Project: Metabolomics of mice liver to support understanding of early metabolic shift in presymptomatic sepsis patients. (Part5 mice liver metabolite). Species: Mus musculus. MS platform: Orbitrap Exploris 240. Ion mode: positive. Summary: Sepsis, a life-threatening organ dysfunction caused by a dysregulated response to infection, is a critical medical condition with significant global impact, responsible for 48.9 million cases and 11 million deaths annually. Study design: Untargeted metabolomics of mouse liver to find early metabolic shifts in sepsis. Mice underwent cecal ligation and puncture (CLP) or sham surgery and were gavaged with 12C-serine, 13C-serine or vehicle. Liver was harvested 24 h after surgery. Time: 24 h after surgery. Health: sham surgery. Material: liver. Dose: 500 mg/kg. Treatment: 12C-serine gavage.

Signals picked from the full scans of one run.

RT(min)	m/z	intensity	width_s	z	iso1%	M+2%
6.78	796.435	3.8e5	3	3	78	-
6.78	783.384	3.6e5	3	-	-	-
6.78	233.102	3.2e5	5	-	-	-
6.78	315.105	2.8e5	5	-	-	-
6.78	660.885	2.7e5	3	-	-	-
6.78	522.969	2.2e5	3	-	-	-
6.79	530.330	9.8e5	3	1	45	-
6.79	491.956	6.1e5	2	3	79	-
6.79	613.332	3.7e5	3	-	-	-
6.79	651.163	3.3e5	3	-	-	-
6.79	654.850	3.3e5	3	-	-	-
6.79	623.838	3.1e5	3	2	71	-
6.79	530.833	2.9e5	3	-	-	-
6.79	768.427	2.6e5	3	-	-	-
6.79	651.364	2.5e5	3	-	-	-
6.79	694.914	2.4e5	3	-	-	-
6.79	557.309	1.8e5	5	-	-	-
6.79	785.952	1.8e5	6	-	-	-
6.79	753.401	1.6e5	4	-	-	-
6.79	680.359	1.6e5	3	-	-	-
6.80	306.145	1.5e6	3	-	-	-
6.80	423.258	8.9e5	3	-	-	-
6.80	435.228	8.8e5	3	-	-	-
6.80	457.209	8.3e5	3	-	-	-
6.80	677.858	6.7e5	3	-	-	-
6.80	617.674	4.2e5	3	3	82	-
6.80	572.815	4.1e5	3	-	-	-
6.80	688.852	2.2e5	3	-	-	-
6.80	744.911	2.2e5	3	-	-	-
6.80	117.091	1.9e5	10	-	-	-
6.80	674.395	1.8e5	3	-	-	-
6.80	215.126	1.6e5	8	-	-	-
6.81	643.661	1.0e6	3	3	108	-
6.81	352.221	9.4e5	3	-	-	-
6.81	295.129	8.6e5	3	-	-	-
6.81	594.860	2.0e5	4	-	-	-
6.81	164.074	1.8e5	7	-	-	-
6.81	88.021	1.5e5	3	-	-	-
6.82	681.705	9.1e5	3	3	103	-
6.82	632.378	6.4e5	3	-	-	-
6.82	276.134	6.3e5	3	-	-	-
6.82	316.692	5.7e5	3	-	-	-
6.82	533.314	5.7e5	3	3	108	-
6.82	792.191	5.4e5	2	-	-	-
6.82	847.469	4.3e5	3	2	82	-
6.82	792.292	3.7e5	3	-	-	-
6.82	835.287	3.6e5	3	-	-	-
6.82	839.474	3.5e5	3	2	112	-
6.82	792.093	3.4e5	3	-	-	-
6.82	835.118	3.1e5	3	3	123	-
6.82	627.582	3.1e5	3	-	-	-
6.82	880.100	2.9e5	3	-	-	-
6.82	880.211	2.5e5	3	-	-	-
6.82	835.618	2.4e5	3	-	-	-
6.82	836.438	2.3e5	3	-	-	-
6.82	879.990	1.7e5	3	-	-	-
6.82	646.857	1.5e5	3	-	-	-
6.83	495.821	1.5e6	3	2	56	-
6.83	608.385	9.8e5	3	-	-	-
6.83	271.108	6.2e5	3	-	-	-
6.83	696.996	6.2e5	3	-	-	-
6.83	673.589	5.6e5	3	-	-	-
6.83	673.791	5.4e5	3	-	-	-
6.83	870.743	4.3e5	3	-	-	-
6.83	399.696	3.9e5	4	2	40	-
6.83	673.992	3.7e5	3	-	-	-
6.83	673.391	3.7e5	3	-	-	-
6.83	479.925	3.2e5	3	-	-	-
6.83	792.390	3.0e5	3	-	-	-
6.83	716.242	2.7e5	4	-	-	-
6.83	773.623	2.7e5	3	-	-	-
6.83	714.044	2.1e5	3	-	-	-
6.83	668.206	1.8e5	3	-	-	-
6.84	854.476	1.1e6	3	2	103	-
6.84	569.986	1.0e6	3	3	102	-
6.84	696.595	9.2e5	3	-	-	-
6.84	718.883	8.4e5	3	2	81	-
6.84	696.796	8.3e5	3	-	-	-
6.84	714.387	8.2e5	3	3	109	-
6.84	188.128	7.1e5	3	-	-	-
6.84	498.832	6.6e5	3	2	59	-
6.84	557.334	6.5e5	3	1	27	-
6.84	528.790	6.1e5	3	-	-	-
6.84	580.664	4.7e5	3	-	-	-
6.84	580.831	4.5e5	5	-	-	-
6.84	338.205	4.3e5	4	-	-	-
6.84	696.396	3.7e5	3	-	-	-
6.84	652.014	3.2e5	5	3	122	-
6.84	697.197	3.0e5	3	-	-	-
6.84	603.347	3.0e5	3	-	-	-
6.84	561.493	2.9e5	3	-	-	-
6.84	714.901	2.9e5	3	2	137	-
6.84	152.107	2.8e5	3	-	-	-
6.84	841.734	2.8e5	3	-	-	-
6.84	433.248	2.6e5	3	-	-	-
6.84	153.091	2.5e5	7	-	-	-
6.84	758.920	2.5e5	3	-	-	-
6.84	125.096	2.3e5	8	-	-	-
6.84	317.126	2.3e5	3	-	-	-
6.84	202.144	2.2e5	3	-	-	-
